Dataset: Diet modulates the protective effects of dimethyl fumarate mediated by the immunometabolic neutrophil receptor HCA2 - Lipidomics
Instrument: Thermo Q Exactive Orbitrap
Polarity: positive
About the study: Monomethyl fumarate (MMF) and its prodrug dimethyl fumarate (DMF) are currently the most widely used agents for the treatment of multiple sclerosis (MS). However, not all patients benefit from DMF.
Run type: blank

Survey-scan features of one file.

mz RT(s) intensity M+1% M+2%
652.662 1099 3.0e4 52 -
698.632 1099 2.3e4 - -
801.661 1101 4.3e4 59 -
796.706 1101 3.9e4 44 -
729.604 1101 3.0e4 52 -
745.691 1103 2.7e4 - -
1024.908 1105 7.5e4 61 22
661.504 1105 2.7e4 - -
833.652 1106 2.0e5 52 15
828.697 1106 1.8e5 59 19
605.514 1106 6.5e4 38 -
600.559 1106 5.1e4 47 -
696.690 1106 4.0e4 53 -
849.626 1106 3.4e4 58 -
718.672 1107 7.1e4 52 -
755.620 1107 4.6e4 48 54
750.663 1107 2.8e4 50 -
748.682 1109 4.1e4 48 -
726.701 1109 2.1e4 52 -
963.715 1110 4.7e4 - -
744.687 1110 4.6e4 - -
716.656 1110 3.8e4 45 -
686.646 1112 2.6e4 51 -
781.635 1116 3.0e4 54 -
776.680 1116 2.4e4 - -
467.411 1119 2.7e4 - -
941.781 1120 1.2e5 59 22
964.719 1120 3.2e4 42 -
712.648 1121 2.5e5 46 12
936.827 1121 9.2e4 93 23
495.442 1121 6.4e4 29 -
958.759 1121 4.4e4 68 -
733.578 1121 3.4e4 47 -
750.638 1121 2.3e4 - -
413.267 1123 1.3e5 - -
977.730 1123 9.6e4 - -
675.592 1123 7.4e4 44 -
947.692 1123 5.2e4 60 -
969.673 1123 2.5e4 - -
1063.783 1123 2.2e4 - -
973.778 1124 4.6e4 - -
614.574 1125 2.9e4 61 -
743.618 1128 1.5e5 48 -
913.751 1128 6.5e4 55 -
688.660 1128 3.7e4 - -
908.794 1128 3.5e4 83 -
787.645 1128 2.4e4 - -
738.664 1129 9.8e4 46 -
1962.535 1131 4.8e4 90 76
718.671 1131 2.7e4 - -
675.519 1132 6.3e4 43 -
732.687 1132 4.9e4 51 -
710.705 1132 3.5e4 46 -
863.641 1134 6.7e4 52 -
917.780 1134 5.0e4 62 -
758.701 1134 2.4e4 - -
769.635 1135 1.9e5 49 -
764.679 1135 1.4e5 51 -
972.775 1135 7.9e4 - -
978.733 1135 4.8e4 - -
912.815 1135 2.5e4 - -
762.697 1137 7.4e4 53 -
740.715 1137 4.3e4 56 -
1783.171 1137 2.5e4 - -
730.670 1138 2.1e4 - -
700.660 1139 5.0e4 - -
855.549 1141 7.6e4 71 51
445.121 1141 2.8e4 - -
795.650 1142 1.4e5 51 -
790.694 1142 1.1e5 61 16
519.441 1142 2.8e4 - -
625.571 1142 2.1e4 - -
845.721 1143 2.3e4 - -
801.859 1145 4.0e4 - -
1027.799 1145 3.4e4 77 -
874.686 1145 2.1e4 - -
896.800 1146 4.5e4 - -
2035.559 1146 2.8e4 153 -
731.618 1147 1.1e5 57 22
726.663 1147 6.7e4 51 -
991.746 1147 2.7e4 79 -
868.727 1149 3.5e4 - -
921.753 1150 4.8e4 - -
873.682 1150 3.6e4 - -
869.726 1150 3.2e4 - -
803.640 1151 1.9e5 45 15
798.685 1151 8.4e4 52 -
781.660 1151 2.3e4 - -
752.679 1153 1.0e5 50 -
715.623 1153 2.1e4 - -
757.634 1154 1.4e5 48 -
689.606 1154 4.5e4 - -
944.741 1154 2.1e4 67 -
702.676 1155 7.8e4 53 -
680.694 1155 4.8e4 47 -
895.741 1155 2.6e4 - -
689.534 1157 7.0e4 36 -
877.656 1157 6.1e4 49 -
821.665 1157 3.2e4 59 -
949.697 1157 2.3e4 - -
